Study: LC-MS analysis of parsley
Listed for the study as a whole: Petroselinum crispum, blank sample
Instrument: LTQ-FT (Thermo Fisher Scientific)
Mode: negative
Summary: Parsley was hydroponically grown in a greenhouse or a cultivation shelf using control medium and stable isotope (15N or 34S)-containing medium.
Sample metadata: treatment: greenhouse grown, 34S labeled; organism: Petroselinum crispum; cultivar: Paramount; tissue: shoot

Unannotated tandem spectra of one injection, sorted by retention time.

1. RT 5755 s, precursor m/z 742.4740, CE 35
277.2235 11
278.2168 4
279.3500 4
412.4270 8
413.3674 4
505.2905 100
506.3879 89
723.6434 2

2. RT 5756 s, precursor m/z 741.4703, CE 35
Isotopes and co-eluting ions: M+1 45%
277.2833 14
279.3425 2
483.3567 2
505.2737 100
695.2526 3

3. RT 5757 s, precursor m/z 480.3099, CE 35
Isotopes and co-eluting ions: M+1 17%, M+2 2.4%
214.1046 2
283.3061 100

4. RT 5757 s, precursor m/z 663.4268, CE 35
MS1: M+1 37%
303.9095 8
423.6959 6
432.3771 16
483.3311 11
484.3981 31
497.8694 8
501.6917 8
521.5626 6
524.4097 10
542.3495 56
559.6651 44
560.3755 71
577.3598 10
583.9285 6
599.8918 16
600.5599 8
601.5528 6
602.7140 13
606.6812 8
617.4738 26
618.3233 100
619.6954 35
620.5954 13
626.2969 21
628.3139 22
634.8478 20
645.7336 12
646.9453 33

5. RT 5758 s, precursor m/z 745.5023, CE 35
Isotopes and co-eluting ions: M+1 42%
255.2447 78
256.2728 22
279.2747 100
280.3399 33
287.3033 9
391.7407 6
415.3096 34
416.2795 10
465.2195 4
484.3619 6
489.4542 12
490.2490 3
507.4156 16
508.6572 19
509.5157 8
510.4812 4
519.5403 2
566.5021 3
584.6339 11
600.4953 3
630.7501 4
647.1912 2
659.9923 5
668.1019 4
682.1238 7
700.2752 5
701.9824 3
727.1811 3

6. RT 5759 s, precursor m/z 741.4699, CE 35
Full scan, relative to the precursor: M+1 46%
277.2091 13
279.2220 2
505.3611 100
695.3001 3

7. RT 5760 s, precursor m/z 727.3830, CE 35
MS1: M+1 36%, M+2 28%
249.1601 12
267.9724 9
277.1075 53
278.0750 38
336.0743 24
462.5181 13
465.0430 16
496.2632 10
524.1824 17
534.3563 33
537.6558 10
540.2601 13
551.1312 20
585.8036 10
611.6192 9
641.4279 10
643.1219 12
679.7701 21
680.4089 14
681.5912 20
682.4098 21
683.3185 11
691.4568 100
692.3215 69
693.7468 23
709.5229 10
710.5899 18
713.6086 11

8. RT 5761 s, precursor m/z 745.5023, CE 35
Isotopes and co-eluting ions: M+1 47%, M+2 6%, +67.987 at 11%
255.2485 88
256.3116 35
279.2286 100
280.2404 47
281.2448 8
287.2681 4
334.2998 4
342.3282 39
414.4934 2
415.4354 20
416.2315 7
466.3115 6
483.3820 4
484.1714 6
489.4888 13
490.3687 8
507.3087 24
508.6689 21
509.4395 17
522.3616 4
566.5546 12
584.7664 11
644.4296 3
680.7458 3
682.0740 20
700.0141 5
708.3574 3
727.6831 4

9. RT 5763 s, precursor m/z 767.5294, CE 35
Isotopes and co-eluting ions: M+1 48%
249.2599 13
255.2648 88
279.2077 100
292.9044 8
351.3907 10
421.7957 9
459.8463 8
469.4872 8
487.2733 13
505.3499 100
507.2273 24
511.4418 20
521.4529 13
529.3969 90
533.8922 25
595.8295 14
631.1695 20
642.8793 7
660.6778 20
705.3216 17
723.0258 11
728.3364 10
737.5296 13
747.2123 10
749.3961 72
753.7958 13
764.0521 10
765.1241 11

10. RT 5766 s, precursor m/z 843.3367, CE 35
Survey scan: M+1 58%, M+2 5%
267.0298 9
305.1579 5
307.1987 20
311.2063 9
336.3831 9
351.4175 19
355.2620 15
379.1233 10
397.0184 6
428.4131 9
443.3777 70
473.3108 20
487.2477 83
502.4968 8
551.1572 5
558.4395 9
587.6685 17
611.3789 40
612.5805 6
635.2933 47
653.4203 35
667.3932 100
725.1307 8
783.8217 10
799.4234 20
802.9757 18
806.6131 7
824.9349 10

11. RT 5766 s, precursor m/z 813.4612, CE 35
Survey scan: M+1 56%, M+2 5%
249.8040 2
283.1394 4
350.2529 3
469.1381 3
533.3433 19
535.1381 100
536.3269 49
537.2652 21
542.1949 2
554.3541 3
558.7869 4
559.6042 11
560.9146 18
561.5909 26
562.4515 20
563.3602 8
564.4640 4
581.2095 3
603.5494 3
612.3021 2
675.3388 3
694.5294 3
745.9055 2
746.6000 11
764.5493 7
768.2596 5
796.0872 6
796.8230 5

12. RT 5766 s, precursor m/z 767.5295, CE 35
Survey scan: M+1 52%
243.2919 5
249.1948 10
267.1984 7
279.3478 43
291.0951 6
417.8989 6
425.3128 4
448.2921 12
481.2759 5
487.1215 7
489.5059 11
505.3822 51
508.4052 4
511.2363 18
529.3220 100
559.7763 9
596.6971 10
609.0446 16
621.5576 4
645.9748 3
646.8231 4
661.8720 4
666.6805 5
679.2023 6
703.4558 8
723.0773 12
748.9156 20
749.6310 15

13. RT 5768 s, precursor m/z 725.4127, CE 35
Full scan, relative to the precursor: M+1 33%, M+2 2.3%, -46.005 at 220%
211.2397 4
277.1383 4
343.1218 5
427.3304 5
428.5193 3
429.4969 4
443.2095 6
447.2756 9
451.4051 4
459.7377 4
463.2409 5
471.4561 15
477.3115 4
485.2755 6
491.1672 3
530.9877 6
539.4346 5
597.4323 7
653.8902 4
663.2377 7
666.7159 4
679.2058 100
680.8779 7
697.2994 4
704.9653 13
706.9829 58
707.7933 14
715.1328 7

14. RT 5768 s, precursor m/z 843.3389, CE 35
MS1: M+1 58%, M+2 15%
240.1388 7
266.2243 9
292.3109 9
304.9608 7
310.3642 7
341.1947 10
351.2706 28
354.8356 7
397.3573 7
431.2975 15
443.2050 20
473.3348 9
487.3207 71
586.6023 5
635.2623 39
645.6640 5
651.1295 10
653.1268 40
653.7271 6
667.3647 100
746.9263 6
759.4730 7
763.0292 12
782.2435 6
799.3199 7
806.3238 10
807.3495 8
825.4285 6

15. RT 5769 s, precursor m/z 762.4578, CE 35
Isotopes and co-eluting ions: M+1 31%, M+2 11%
382.6701 5
494.2728 4
594.7072 2
631.3109 19
657.6254 3
675.9292 4
702.4000 100
715.3536 3
716.3892 61
717.9597 5
723.0717 2
743.1855 14
744.0140 8
744.6451 6
745.5175 3
747.6647 3

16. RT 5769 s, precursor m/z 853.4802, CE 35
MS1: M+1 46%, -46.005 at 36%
269.1847 25
299.9251 14
529.1883 36
561.1497 20
563.1880 100
575.4073 13
591.1014 10
653.6660 28
686.6620 11
689.1280 12
699.1203 15
719.3456 30
755.2103 13
765.4301 24
769.0601 22
777.1777 12
790.0106 10
806.6769 10
807.3409 81
809.5254 52
817.1379 21
835.7944 30

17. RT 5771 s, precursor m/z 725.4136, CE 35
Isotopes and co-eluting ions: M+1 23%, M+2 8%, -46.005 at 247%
209.2040 8
211.2530 8
278.2372 5
279.1492 8
309.1965 4
310.9131 3
339.2433 5
377.3731 4
393.3571 7
459.0728 6
463.2261 3
464.3047 2
471.4269 9
531.4100 4
533.4820 4
578.6334 2
624.5021 3
634.8796 6
640.3823 5
656.5924 2
678.4730 7
679.1967 100
680.3091 3
681.1629 6
686.3659 3
705.0228 14
706.4883 11
707.2609 24

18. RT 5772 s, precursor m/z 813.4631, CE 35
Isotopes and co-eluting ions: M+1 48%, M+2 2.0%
292.9116 5
470.5560 3
472.0636 5
512.1061 3
515.4230 6
533.1295 23
534.3630 19
535.3693 100
536.3840 42
537.4536 17
561.0881 36
562.2461 17
563.7009 16
579.3231 4
581.4617 6
626.4328 6
670.0133 5
726.0790 3
727.5012 6
746.8353 7
748.9133 5
754.3341 5
764.2924 10
768.2369 3
770.6393 3
775.0102 3
793.8290 3
796.7273 9

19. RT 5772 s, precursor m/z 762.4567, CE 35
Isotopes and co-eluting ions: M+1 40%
509.5518 3
603.8345 4
631.3817 27
643.1611 2
653.3079 3
663.8815 2
702.4671 100
715.7114 8
716.3599 65
717.2573 3
743.6335 4
745.0103 3

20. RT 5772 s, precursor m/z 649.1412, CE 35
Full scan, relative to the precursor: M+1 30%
372.2576 4
405.3624 5
412.1373 3
469.3848 5
483.1613 4
507.6638 3
514.6280 8
550.5189 4
558.9328 6
565.3441 4
565.9820 4
569.2845 3
579.3743 3
587.5662 6
592.6439 3
595.5414 11
598.5418 6
602.5354 8
604.6895 30
605.3792 100
609.0391 3
610.2031 4
618.7196 5
621.8265 7
622.5717 3
630.7651 4
631.5444 17
646.0738 3

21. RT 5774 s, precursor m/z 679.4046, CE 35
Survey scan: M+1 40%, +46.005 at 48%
211.0483 100
249.2266 65
253.0704 15
353.3074 3
399.0719 3
415.4335 6
429.3481 39
443.2926 5
447.2653 43
481.4896 5
484.9108 16
512.7173 4
513.3403 4
539.3016 3
557.2059 6
563.8517 3
591.5214 3
592.8619 6
605.2922 4
615.3063 28
621.6212 3
633.1917 20
635.2253 29
642.4540 4
651.1992 5
660.6447 9
661.6196 23
663.5236 3

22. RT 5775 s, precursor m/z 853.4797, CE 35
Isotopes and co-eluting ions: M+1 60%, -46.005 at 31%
413.4076 11
430.2626 21
500.8349 21
511.1855 10
522.2095 23
524.6518 11
537.6952 11
545.4131 31
557.3397 15
593.4273 25
604.0549 11
705.3151 10
711.3665 10
721.7396 11
729.2298 22
761.4781 28
779.1376 15
799.3983 24
807.2037 100
808.4194 22
809.5793 59
810.5281 59
814.7203 11
817.4504 39
823.8454 14
830.9357 14
835.0612 33
835.7125 12

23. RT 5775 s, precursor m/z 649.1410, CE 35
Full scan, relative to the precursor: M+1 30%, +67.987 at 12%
214.9897 3
273.9188 2
318.1469 4
347.3862 4
391.9715 5
453.4996 4
503.0516 3
529.4709 2
533.4873 5
536.0585 2
565.0107 5
575.3654 6
581.0035 3
584.8934 4
585.7203 3
587.3203 2
589.3202 5
591.6076 2
595.4146 4
603.6495 4
605.1766 100
606.0118 3
611.3199 3
612.4273 3
613.3152 9
629.1055 6
630.1127 7
631.3347 15

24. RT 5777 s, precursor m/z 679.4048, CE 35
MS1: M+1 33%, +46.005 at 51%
211.1952 96
235.2069 6
249.2555 100
253.1495 12
277.2284 21
307.2280 4
387.0820 7
401.4415 15
415.2885 15
419.1709 5
429.2719 56
447.1649 51
485.1046 13
499.3126 5
509.4080 4
513.2877 4
539.2535 7
557.4617 10
605.3750 10
615.2949 13
617.5812 10
619.8134 5
631.5821 5
633.3706 33
634.4557 15
635.1216 23
660.9539 15
661.6514 12

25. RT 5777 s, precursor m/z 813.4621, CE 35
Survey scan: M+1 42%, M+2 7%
226.9700 4
270.8874 2
279.1534 4
293.0896 2
299.3233 2
326.2401 2
392.9551 2
457.2318 4
531.7507 5
533.3909 47
534.6052 20
535.3521 100
536.2625 19
536.8800 3
559.2907 12
560.1916 12
561.2576 61
562.4780 7
563.4604 21
579.5272 7
697.6269 3
705.5532 3
745.7289 9
753.0558 6
769.1256 3
792.9194 29
794.1116 3
795.3614 7

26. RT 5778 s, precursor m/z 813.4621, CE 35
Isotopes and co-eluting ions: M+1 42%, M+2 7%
226.9309 4
279.3515 6
447.0747 5
484.0010 4
503.4783 3
507.1180 5
507.8019 6
526.1702 4
533.4660 8
535.2200 100
536.2849 39
537.4136 71
555.4214 4
559.1974 11
561.3381 28
562.4338 29
563.2787 27
564.5563 6
565.5682 8
581.4034 4
599.4846 4
653.0132 6
728.7100 3
741.3838 5
764.2211 4
765.2888 7
771.5053 8
797.1722 7

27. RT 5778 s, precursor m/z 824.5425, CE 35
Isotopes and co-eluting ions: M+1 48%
547.3128 2
605.8181 4
621.2513 4
709.1927 3
764.6335 7
765.5226 100
779.7591 3
787.7928 3
789.0338 5
790.0325 9
804.8309 10

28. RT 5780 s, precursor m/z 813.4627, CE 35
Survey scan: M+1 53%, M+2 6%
226.8944 5
277.1754 9
293.0881 4
439.7132 2
442.9220 5
481.5358 3
483.4445 2
533.3057 78
534.7580 26
535.3918 100
552.8580 3
559.3757 24
560.2675 5
561.4584 60
562.7830 19
563.5569 14
581.2764 3
629.6911 3
735.5242 3
744.8768 3
745.5966 9
753.5269 4
769.4144 3
791.1098 3
793.1737 23
794.0591 5
795.7192 5

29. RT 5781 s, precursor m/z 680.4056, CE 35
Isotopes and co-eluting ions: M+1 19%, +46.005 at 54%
211.0865 100
212.1260 19
249.1097 62
250.2037 28
277.2719 48
281.0197 26
331.1234 14
429.3186 45
430.4236 21
431.1689 14
447.2715 45
448.2681 40
507.4151 23
510.5789 11
558.2586 11
575.1445 10
592.2270 15
605.8163 16
615.2155 16
616.3343 27
617.7878 17
618.4629 19
620.4887 14
634.1413 40
635.7835 13
636.4676 36
661.5078 55
662.6346 15

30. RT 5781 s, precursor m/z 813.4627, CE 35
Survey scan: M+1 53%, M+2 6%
284.9129 5
405.3267 5
413.1104 7
431.6788 6
455.1102 7
533.4383 6
535.3217 100
536.2065 53
537.3637 90
538.3378 8
555.4514 9
561.2855 72
562.5292 43
563.4357 42
564.4446 15
739.3392 4
741.2723 9
747.0178 17
755.3519 8
757.0892 5
761.3011 7
764.3779 4
765.7129 7
769.7186 7
779.5983 8
786.5329 7
795.2217 5
798.5099 5

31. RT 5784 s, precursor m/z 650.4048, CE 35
215.1917 100
255.2992 59
452.3645 32
480.4689 3
520.2672 3
535.5283 2
551.5704 2
552.5667 4
562.3897 4
588.7417 4
596.4544 3
604.5911 8
606.1995 40
631.6949 13
632.7317 11
635.1700 4

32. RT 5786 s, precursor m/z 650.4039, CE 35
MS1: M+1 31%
215.1400 100
255.3166 83
271.2299 2
312.3187 2
351.2722 5
381.0351 3
394.0685 9
412.2330 2
434.4171 3
435.7556 2
452.3861 31
458.4844 6
490.6650 2
542.0792 2
546.1829 3
576.7341 3
587.5599 4
588.2546 3
591.7083 9
592.6482 4
594.3397 4
603.8287 9
606.3480 53
607.4910 4
612.0068 3
620.5834 2
631.7495 8
632.5965 3

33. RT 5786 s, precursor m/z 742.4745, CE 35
253.1514 3
277.3286 11
278.1374 3
280.2540 2
412.2722 6
413.2828 3
505.2595 100
506.3643 61
724.2277 3

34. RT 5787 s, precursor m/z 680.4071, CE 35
211.1054 100
235.1370 9
249.2492 33
278.2953 44
281.0937 8
331.1048 8
396.6849 8
415.4182 10
419.1888 8
429.3112 22
430.1516 21
447.2675 46
448.2571 17
460.1343 8
480.9763 12
513.0429 14
514.0030 11
540.3333 8
558.3820 14
616.3377 14
618.7778 6
619.4809 15
621.2553 15
622.5673 6
635.7349 61
636.5266 20
661.6868 36
662.6660 30

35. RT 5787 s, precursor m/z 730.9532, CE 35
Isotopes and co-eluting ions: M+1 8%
269.1957 22
281.0459 92
307.3138 20
331.2169 25
381.0668 30
419.0295 39
420.6677 17
431.2343 19
450.5500 18
463.3577 30
468.5712 30
479.0027 33
490.4720 21
495.3651 37
580.1334 28
585.5482 81
616.3290 42
664.5703 23
671.6860 52
672.8372 22
675.5436 34
681.4780 34
685.5724 34
687.5589 41
693.5086 22
712.2450 61
713.4940 100
715.1622 67

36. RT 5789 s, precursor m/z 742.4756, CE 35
277.1787 10
278.3374 9
412.4227 3
487.4736 3
505.3066 100
506.3798 70
724.1182 4

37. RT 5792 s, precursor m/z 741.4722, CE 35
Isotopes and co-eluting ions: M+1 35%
483.4236 2
505.2472 100

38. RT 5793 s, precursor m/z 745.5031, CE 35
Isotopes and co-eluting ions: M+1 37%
241.2643 3
255.2721 100
256.2183 37
279.3024 82
280.3400 49
282.3318 6
287.2588 5
342.3478 30
391.4764 7
415.2629 22
416.3777 10
465.1048 4
466.3885 5
476.4171 3
488.6990 4
489.4223 14
490.1897 12
507.3571 23
508.3602 7
509.4512 26
510.4109 6
584.5076 23
680.7407 9
682.0383 11
699.9897 7
702.2596 4
726.5647 7
728.3314 7

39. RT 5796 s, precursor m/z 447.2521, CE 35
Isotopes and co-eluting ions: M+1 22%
279.2168 100
429.3700 2

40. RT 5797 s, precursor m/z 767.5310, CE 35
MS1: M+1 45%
249.2322 12
255.2882 67
279.2595 100
378.9880 8
409.0206 4
487.3627 33
505.3944 96
511.3160 14
524.0297 9
529.3571 75
537.2942 6
565.8140 4
621.0303 8
629.2924 5
634.0283 5
648.7200 19
677.5732 10
707.7335 16
720.9410 18
723.3088 6
725.4880 5
732.7775 5
733.4864 4
735.5472 8
737.8669 18
747.1199 5
749.2104 25
749.8930 3

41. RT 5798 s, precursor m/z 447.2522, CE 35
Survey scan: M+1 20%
211.1146 3
279.2478 100
429.2858 2

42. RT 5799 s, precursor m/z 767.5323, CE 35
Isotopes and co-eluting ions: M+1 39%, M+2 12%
249.0998 12
261.2843 5
279.3185 100
308.8354 4
425.2554 7
436.1788 6
469.3508 6
487.4399 6
497.3820 5
505.4214 66
511.2809 25
521.3145 10
529.2907 87
551.5067 12
554.8907 9
571.2114 11
587.4910 6
617.3765 5
623.5826 6
641.4919 11
682.7186 11
694.9420 14
705.8083 11
707.7316 6
721.0904 4
721.8973 8
723.3337 9
749.4752 50

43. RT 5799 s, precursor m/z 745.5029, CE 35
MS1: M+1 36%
253.0450 3
255.2724 81
256.1938 34
279.2398 100
342.3133 32
391.3295 5
401.7179 3
415.1348 23
416.1269 17
464.4018 3
483.2647 6
484.3232 4
489.2491 11
490.4172 9
507.4093 18
508.3866 11
509.4066 10
566.2549 4
584.4404 5
614.1552 6
680.9393 4
682.1285 26
699.4777 6
700.3019 3
702.3942 8
710.2971 4
728.2759 7
728.8977 3

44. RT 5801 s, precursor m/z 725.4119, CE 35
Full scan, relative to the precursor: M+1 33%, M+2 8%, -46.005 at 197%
277.2290 7
401.2842 10
471.4879 2
513.1511 2
679.2278 100
681.0645 7
689.2895 3
707.0086 10
707.7915 4

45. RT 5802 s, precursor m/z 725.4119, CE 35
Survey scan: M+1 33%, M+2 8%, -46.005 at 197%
239.1732 2
255.2169 2
267.2419 2
269.2082 4
275.1695 4
277.2903 24
365.3731 2
394.2550 2
401.4821 4
419.3078 4
445.4338 2
448.2690 3
459.8515 3
463.2455 4
466.3099 4
484.5412 3
485.4432 3
512.7305 4
514.3174 9
581.9359 4
614.0340 3
679.5885 31
680.3767 100
683.6757 2
689.3495 3
697.9163 2
707.4776 6
708.5634 18

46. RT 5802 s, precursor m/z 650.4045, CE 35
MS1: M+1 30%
215.1674 100
216.1806 20
351.3362 5
394.4483 11
396.3090 6
408.4501 4
409.1566 3
412.1573 10
452.3009 28
453.2757 35
470.4867 3
503.7443 4
529.2823 4
536.4311 3
541.3563 5
549.7089 3
565.3931 7
571.7642 4
577.8819 5
588.9297 5
591.7388 21
595.6220 3
597.3306 10
604.8392 3
607.5568 8
631.1368 12
632.2645 7
633.4948 35

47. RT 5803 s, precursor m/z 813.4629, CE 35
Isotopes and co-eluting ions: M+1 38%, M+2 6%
227.0551 5
436.5048 7
533.3137 38
534.3947 61
535.3507 100
536.3126 35
537.3228 19
553.2439 11
557.2222 5
559.4611 10
560.3395 23
561.3342 63
562.4793 10
563.2209 20
564.6953 6
577.3099 9
582.1477 8
601.8377 5
746.5076 6
751.1017 8
754.6475 4
755.4880 3
764.2108 6
768.1368 7
774.9087 4
778.6726 28
779.6910 6
795.8214 13

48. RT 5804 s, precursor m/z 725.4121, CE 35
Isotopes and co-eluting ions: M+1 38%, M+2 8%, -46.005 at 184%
277.2161 10
279.3320 4
401.1981 3
419.2530 3
651.3439 2
665.2167 2
667.7495 2
679.1182 100
679.8719 2
704.9363 3
707.0746 8
707.9276 2

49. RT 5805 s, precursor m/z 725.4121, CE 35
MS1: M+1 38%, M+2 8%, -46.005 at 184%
269.1063 4
277.2499 19
279.1829 7
387.3342 2
401.2886 4
402.1880 2
445.0583 4
464.3839 2
466.3625 4
470.5596 2
514.2091 2
560.0394 2
567.7309 3
647.7687 2
665.7725 4
679.3701 29
680.3239 100
690.6448 2
707.4808 10
708.5107 4

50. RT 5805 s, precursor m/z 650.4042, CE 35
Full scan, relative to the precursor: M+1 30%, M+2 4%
215.2196 100
255.2962 62
256.2091 47
387.3640 6
395.3829 3
412.3065 4
413.2829 9
434.4597 7
435.1514 15
452.2692 21
453.2908 28
495.5147 4
508.8919 3
531.5566 5
551.6239 3
589.7198 11
591.4789 13
597.4713 16
604.8704 6
606.6777 13
607.4962 15
611.0927 4
614.7481 6
615.3898 8
617.9420 3
623.3448 3
633.2398 26
633.9212 5

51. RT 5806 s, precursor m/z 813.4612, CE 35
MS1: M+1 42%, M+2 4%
253.1320 3
277.3123 3
469.4711 4
517.3615 2
533.3110 33
534.5702 19
535.2885 100
536.1842 26
537.3809 20
547.5994 2
553.5001 4
559.4788 7
560.7374 14
561.4295 30
562.4385 18
563.2755 16
579.4968 6
596.3488 3
680.1070 2
726.2742 3
726.9042 3
754.6063 6
759.9201 4
764.4427 4
770.5701 4
778.3513 5
794.0580 5
796.3361 8
